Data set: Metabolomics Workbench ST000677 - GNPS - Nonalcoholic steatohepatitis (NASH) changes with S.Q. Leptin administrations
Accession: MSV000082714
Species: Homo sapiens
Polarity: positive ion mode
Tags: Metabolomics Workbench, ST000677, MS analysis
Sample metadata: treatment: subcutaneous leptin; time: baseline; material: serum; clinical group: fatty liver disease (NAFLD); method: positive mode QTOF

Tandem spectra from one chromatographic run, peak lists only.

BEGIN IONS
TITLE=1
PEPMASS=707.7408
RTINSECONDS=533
707.734 100
524.471 31
429.241 25
88.113 20
524.492 15
620.625 11
523.471 11
630.537 8
317.126 6
433.327 6
END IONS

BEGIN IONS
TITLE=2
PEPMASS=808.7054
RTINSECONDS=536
748.608 100
808.698 89
749.508 25
625.518 16
535.437 16
563.465 14
184.073 14
521.458 12
591.498 11
791.677 9
END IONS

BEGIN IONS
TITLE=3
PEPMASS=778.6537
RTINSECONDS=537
778.662 100
575.503 56
743.625 20
549.486 7
88.112 7
761.632 5
473.331 5
467.409 4
547.476 3
505.388 3
END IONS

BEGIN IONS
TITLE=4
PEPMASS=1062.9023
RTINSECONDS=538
672.628 100
1062.906 66
413.267 11
END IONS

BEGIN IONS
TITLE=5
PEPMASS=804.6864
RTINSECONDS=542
804.685 100
413.265 20
414.268 19
575.505 17
573.490 11
601.523 9
493.425 9
184.073 6
547.469 4
745.478 4
END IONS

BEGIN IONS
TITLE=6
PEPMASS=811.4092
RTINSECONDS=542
811.407 100
709.381 27
184.073 11
752.526 2
491.422 1
492.402 1
578.547 1
185.080 1
566.474 1
794.703 1
END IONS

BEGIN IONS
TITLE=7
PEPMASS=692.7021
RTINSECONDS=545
414.269 100
413.267 64
692.704 47
301.140 28
302.143 20
59.062 4
403.240 2
END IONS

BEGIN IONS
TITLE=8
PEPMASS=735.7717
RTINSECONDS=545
576.508 100
575.504 25
462.366 24
438.367 17
461.363 13
437.364 12
718.610 5
548.478 4
464.385 3
436.351 3
END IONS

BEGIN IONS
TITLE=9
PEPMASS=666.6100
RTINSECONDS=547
648.655 100
666.611 63
265.271 12
630.652 9
264.269 8
266.274 5
279.287 4
647.654 4
369.351 3
646.653 3
END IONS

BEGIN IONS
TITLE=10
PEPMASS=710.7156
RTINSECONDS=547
493.426 100
521.458 77
411.346 50
465.394 40
439.378 35
467.409 19
437.362 7
549.481 4
693.604 3
183.172 2
END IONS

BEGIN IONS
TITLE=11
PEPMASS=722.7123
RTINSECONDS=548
722.708 100
425.359 40
449.362 39
575.506 33
521.458 10
59.062 8
589.520 8
423.348 7
463.381 6
451.377 5
END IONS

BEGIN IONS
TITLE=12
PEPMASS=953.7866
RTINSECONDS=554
953.793 100
640.626 38
675.666 14
279.158 11
360.351 4
205.085 3
149.022 2
59.062 1
868.699 1
658.648 1
END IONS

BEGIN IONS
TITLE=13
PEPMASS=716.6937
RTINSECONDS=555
716.695 100
59.062 36
578.524 2
600.504 2
460.353 2
END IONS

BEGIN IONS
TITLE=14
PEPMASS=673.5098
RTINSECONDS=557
638.618 100
358.345 15
639.629 6
END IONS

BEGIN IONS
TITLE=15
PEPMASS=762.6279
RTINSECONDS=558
465.393 100
680.622 56
491.408 54
573.488 53
545.456 44
519.440 35
601.517 33
463.378 31
745.634 19
547.471 12
END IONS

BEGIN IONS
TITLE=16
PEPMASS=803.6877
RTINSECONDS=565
803.687 100
413.266 53
59.062 6
578.525 2
184.073 1
743.621 1
786.641 1
END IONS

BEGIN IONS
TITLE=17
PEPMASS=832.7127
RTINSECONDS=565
832.710 100
521.457 35
575.502 15
815.678 12
549.488 11
523.471 10
577.521 5
603.532 4
547.475 4
573.489 4
END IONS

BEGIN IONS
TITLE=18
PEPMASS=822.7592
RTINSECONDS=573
102.127 100
549.480 18
184.073 15
577.522 13
566.498 11
745.607 10
805.622 9
542.487 8
538.474 7
551.499 7
END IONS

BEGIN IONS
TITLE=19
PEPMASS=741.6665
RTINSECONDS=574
741.673 100
467.402 12
468.406 11
441.387 9
580.530 9
466.396 7
442.386 7
440.382 7
495.437 4
552.504 3
END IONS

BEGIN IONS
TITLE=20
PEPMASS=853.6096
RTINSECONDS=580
853.619 100
795.649 50
507.449 5
836.688 5
835.787 4
508.453 3
184.072 3
580.512 3
771.648 2
599.491 2
END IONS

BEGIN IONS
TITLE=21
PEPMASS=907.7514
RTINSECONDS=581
907.759 100
822.670 11
602.520 3
59.063 3
601.522 1
578.510 1
430.091 1
847.667 1
184.071 1
END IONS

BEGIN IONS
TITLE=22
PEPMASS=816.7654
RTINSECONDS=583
519.440 100
599.502 95
521.456 79
799.682 74
517.425 51
571.472 45
545.456 42
573.488 34
543.442 27
547.473 23
END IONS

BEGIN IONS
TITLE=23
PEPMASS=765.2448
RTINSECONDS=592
580.542 100
664.475 83
552.492 43
519.453 42
467.408 40
466.395 40
579.541 33
102.129 28
747.740 25
549.509 22
END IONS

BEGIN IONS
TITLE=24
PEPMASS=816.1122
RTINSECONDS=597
184.073 100
577.516 33
799.680 18
521.470 14
519.435 12
577.548 11
797.799 8
185.071 7
575.501 6
222.904 6
END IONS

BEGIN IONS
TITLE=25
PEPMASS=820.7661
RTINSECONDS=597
523.466 100
547.466 91
522.461 87
575.497 86
546.461 74
521.452 69
574.493 64
803.708 60
603.528 54
524.476 52
END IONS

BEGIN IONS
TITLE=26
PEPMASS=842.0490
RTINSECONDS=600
579.523 100
553.509 76
88.112 62
823.805 53
184.074 47
603.531 45
575.499 44
575.525 44
580.530 33
580.553 33
END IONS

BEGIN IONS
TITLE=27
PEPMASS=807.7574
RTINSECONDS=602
510.459 100
562.490 91
548.475 89
550.488 81
534.456 70
509.453 61
508.440 44
561.485 38
536.474 37
547.471 36
END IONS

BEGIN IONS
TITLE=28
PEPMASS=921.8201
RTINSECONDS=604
576.508 100
575.504 71
904.750 51
648.508 36
624.508 32
600.508 22
602.524 19
623.504 15
647.505 15
622.491 13
END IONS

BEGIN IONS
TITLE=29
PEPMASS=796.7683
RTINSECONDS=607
523.467 100
522.462 84
496.446 67
497.449 67
551.497 64
579.528 60
550.493 47
525.480 32
495.440 31
578.524 31
END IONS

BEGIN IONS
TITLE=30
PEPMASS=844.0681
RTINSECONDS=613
535.495 100
523.472 99
563.506 88
577.513 74
563.492 73
825.721 71
549.498 65
575.490 59
547.464 56
601.536 45
END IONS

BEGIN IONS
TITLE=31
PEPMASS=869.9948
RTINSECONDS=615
782.558 100
594.521 75
597.484 62
575.497 61
184.075 55
88.114 55
851.763 50
578.515 41
523.466 39
598.489 33
END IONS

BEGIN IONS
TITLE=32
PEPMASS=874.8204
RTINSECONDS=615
577.512 100
601.511 99
857.753 98
576.507 92
600.508 88
575.499 75
579.527 58
578.524 56
574.493 48
599.505 30
END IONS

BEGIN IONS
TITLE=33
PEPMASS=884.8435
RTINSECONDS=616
563.505 100
866.832 77
867.743 39
611.505 20
599.504 20
587.506 17
625.521 16
585.490 15
565.521 12
586.590 12
END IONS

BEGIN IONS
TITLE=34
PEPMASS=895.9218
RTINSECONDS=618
88.112 100
827.716 83
578.524 36
89.116 30
580.524 17
551.504 16
577.509 16
892.930 15
860.715 14
621.514 12
END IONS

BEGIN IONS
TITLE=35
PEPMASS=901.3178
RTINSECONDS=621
601.519 100
579.528 66
602.523 65
578.524 56
603.535 45
604.542 29
884.773 28
883.769 27
627.526 24
577.519 21
END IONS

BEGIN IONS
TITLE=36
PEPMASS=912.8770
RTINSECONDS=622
615.536 100
895.777 98
613.521 61
599.505 45
589.516 43
894.865 36
601.523 31
625.518 28
627.537 23
617.548 16
END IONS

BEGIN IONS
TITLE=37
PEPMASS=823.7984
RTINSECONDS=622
550.493 100
524.478 65
578.525 57
549.490 51
523.474 40
552.509 26
577.521 25
551.504 12
522.460 6
606.557 4
END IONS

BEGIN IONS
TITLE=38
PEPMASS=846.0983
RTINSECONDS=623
549.512 100
549.490 93
577.494 92
548.455 89
547.470 84
573.486 81
551.512 74
576.507 65
828.712 65
758.558 49
END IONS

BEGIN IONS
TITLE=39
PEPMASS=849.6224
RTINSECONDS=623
576.507 100
575.503 78
552.506 67
550.491 54
551.503 51
549.488 37
578.521 35
604.539 25
577.518 20
603.535 12
END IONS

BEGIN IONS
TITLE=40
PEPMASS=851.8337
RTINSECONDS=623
577.511 100
578.514 92
576.508 55
552.503 52
553.510 51
551.497 39
554.513 38
550.491 22
579.524 19
580.529 14
END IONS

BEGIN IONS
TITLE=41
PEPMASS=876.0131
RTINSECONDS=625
602.522 100
576.506 88
578.521 85
601.518 68
575.502 65
577.517 63
858.764 55
604.535 23
263.237 11
603.539 11
END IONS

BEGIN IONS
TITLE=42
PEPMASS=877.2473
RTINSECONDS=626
603.528 100
577.513 100
602.525 79
579.527 78
578.522 78
576.509 76
575.505 24
601.520 21
859.771 21
604.532 15
END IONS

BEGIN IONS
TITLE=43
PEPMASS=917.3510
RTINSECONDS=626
917.348 100
612.886 93
613.893 70
611.881 17
614.898 11
914.426 2
END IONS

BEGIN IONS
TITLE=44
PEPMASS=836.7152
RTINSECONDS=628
563.504 100
537.488 87
577.520 74
551.505 25
549.488 21
591.537 17
565.520 10
535.472 5
819.740 4
523.473 3
END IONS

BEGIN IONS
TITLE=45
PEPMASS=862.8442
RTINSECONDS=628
563.503 100
589.519 74
603.535 66
577.519 60
575.504 44
565.519 40
591.535 18
845.763 13
561.489 7
549.489 5
END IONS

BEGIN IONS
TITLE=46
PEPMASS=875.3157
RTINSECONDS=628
601.520 100
575.504 89
577.519 89
602.525 33
576.508 28
578.522 28
857.761 12
603.536 10
858.767 8
573.489 7
END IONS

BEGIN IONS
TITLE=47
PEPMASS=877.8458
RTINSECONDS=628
578.521 100
603.528 87
577.513 86
579.528 82
604.533 80
580.530 64
576.506 46
602.523 45
860.771 32
575.502 15
END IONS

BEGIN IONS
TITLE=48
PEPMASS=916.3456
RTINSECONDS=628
916.344 100
611.882 42
612.888 37
613.894 15
610.870 4
614.895 2
END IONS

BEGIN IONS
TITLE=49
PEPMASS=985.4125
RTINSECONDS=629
985.421 100
102.127 40
88.114 7
982.732 3
103.089 2
103.129 2
869.755 2
103.135 2
506.124 1
867.735 1
END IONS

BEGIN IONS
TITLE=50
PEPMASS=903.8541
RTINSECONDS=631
604.533 100
603.528 93
886.788 73
602.520 65
605.542 61
606.548 58
630.542 41
579.524 38
629.542 38
601.511 35
END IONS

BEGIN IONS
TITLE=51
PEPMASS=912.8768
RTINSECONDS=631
894.864 100
591.536 94
895.782 41
830.730 32
632.636 30
613.520 26
625.519 22
565.520 20
615.535 15
614.625 14
END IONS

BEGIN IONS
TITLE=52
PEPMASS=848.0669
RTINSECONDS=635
575.500 100
550.496 84
574.502 59
549.481 57
602.524 45
573.493 40
547.469 39
577.517 36
602.554 25
576.514 23
END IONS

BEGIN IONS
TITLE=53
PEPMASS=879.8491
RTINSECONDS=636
579.528 100
580.531 84
605.544 78
578.525 74
606.547 67
604.542 44
577.520 26
862.791 11
603.539 10
581.544 6
END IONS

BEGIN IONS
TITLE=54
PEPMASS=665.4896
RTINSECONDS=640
369.351 100
370.349 21
648.549 16
370.380 8
161.131 6
313.284 3
END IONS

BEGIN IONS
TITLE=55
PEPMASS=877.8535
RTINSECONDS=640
578.525 100
604.541 83
577.522 63
603.537 42
576.511 26
580.540 25
575.506 14
579.537 13
860.782 7
606.555 5
END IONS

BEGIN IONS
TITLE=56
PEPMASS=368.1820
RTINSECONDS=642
88.112 100
89.117 42
259.244 12
243.207 11
90.118 10
205.193 8
215.172 7
217.190 7
233.227 5
102.128 5
END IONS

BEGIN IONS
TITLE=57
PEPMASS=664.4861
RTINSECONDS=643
369.351 100
552.336 27
496.275 15
608.390 14
551.318 11
495.266 10
607.383 10
647.565 9
496.254 7
629.522 7
END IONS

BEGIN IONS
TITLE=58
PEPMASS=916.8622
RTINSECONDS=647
617.553 100
603.537 59
619.568 29
615.536 19
601.521 17
899.811 12
898.895 10
629.551 8
643.568 6
605.553 6
END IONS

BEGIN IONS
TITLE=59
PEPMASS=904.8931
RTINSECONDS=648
605.550 100
603.534 67
631.566 38
577.519 35
887.809 19
607.547 9
265.253 6
901.951 6
607.159 4
606.975 4
END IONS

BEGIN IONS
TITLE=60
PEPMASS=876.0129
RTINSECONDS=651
602.523 100
576.507 91
578.525 79
601.518 50
577.517 48
575.504 41
858.769 23
604.541 9
603.534 6
840.761 4
END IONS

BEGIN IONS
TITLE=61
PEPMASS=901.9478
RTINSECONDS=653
602.520 100
604.539 51
601.518 49
603.535 28
884.769 20
600.497 7
628.538 6
578.516 4
866.757 3
599.512 3
END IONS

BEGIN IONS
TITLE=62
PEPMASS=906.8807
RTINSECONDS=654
607.559 100
605.544 70
606.553 61
577.517 48
604.536 47
633.579 45
609.565 15
608.566 13
603.533 13
632.567 8
END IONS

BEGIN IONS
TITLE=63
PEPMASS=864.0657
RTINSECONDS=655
590.558 100
564.543 78
563.538 42
589.553 41
846.803 23
578.523 21
577.519 9
604.541 4
END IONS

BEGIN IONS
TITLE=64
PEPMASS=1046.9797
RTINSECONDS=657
1046.966 100
577.517 21
773.703 20
747.703 7
747.674 3
551.502 2
1029.915 2
747.649 2
575.496 2
999.810 1
END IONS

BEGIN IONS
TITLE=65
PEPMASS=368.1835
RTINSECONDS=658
88.112 100
89.116 43
90.118 6
323.308 6
102.130 3
199.961 2
351.221 2
101.064 2
279.237 2
147.116 2
END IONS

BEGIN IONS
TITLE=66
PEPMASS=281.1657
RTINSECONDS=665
151.028 100
150.026 83
149.022 53
281.165 24
207.091 19
206.089 8
121.030 4
205.088 4
122.032 3
123.033 3
END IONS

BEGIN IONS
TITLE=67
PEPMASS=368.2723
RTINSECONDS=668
88.112 100
368.270 58
89.115 43
90.120 6
END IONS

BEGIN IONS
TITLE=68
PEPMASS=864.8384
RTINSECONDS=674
591.570 100
565.551 77
577.520 29
847.819 20
563.536 20
593.589 14
605.553 6
782.566 5
619.605 5
549.487 4
END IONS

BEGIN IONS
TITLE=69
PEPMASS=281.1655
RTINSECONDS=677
151.028 100
150.026 82
149.023 50
281.165 21
207.092 17
206.089 6
205.086 4
121.028 3
122.031 3
123.032 2
END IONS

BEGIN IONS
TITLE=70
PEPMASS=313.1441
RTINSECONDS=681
149.022 100
91.054 79
313.144 62
205.086 30
269.034 8
105.028 5
239.071 4
295.266 3
296.196 3
121.029 3
END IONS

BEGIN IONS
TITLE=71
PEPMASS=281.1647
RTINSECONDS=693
151.028 100
150.026 84
149.023 56
281.166 22
207.092 16
206.089 8
205.087 3
121.027 3
122.032 3
123.033 3
END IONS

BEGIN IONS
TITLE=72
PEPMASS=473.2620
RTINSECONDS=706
413.268 100
473.267 89
59.062 12
414.274 11
301.142 9
415.279 7
88.112 6
195.006 4
357.152 4
378.922 4
END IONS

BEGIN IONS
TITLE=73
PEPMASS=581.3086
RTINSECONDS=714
302.144 100
303.146 71
301.140 70
581.301 61
END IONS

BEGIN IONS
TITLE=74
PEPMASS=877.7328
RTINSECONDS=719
578.523 100
604.537 70
577.519 53
603.535 30
860.774 5
576.507 5
580.535 5
579.530 3
575.502 3
END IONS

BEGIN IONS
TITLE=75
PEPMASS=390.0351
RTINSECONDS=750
355.281 100
355.069 63
149.023 62
349.060 41
373.312 32
88.113 31
355.252 25
330.246 24
348.992 21
373.175 19
END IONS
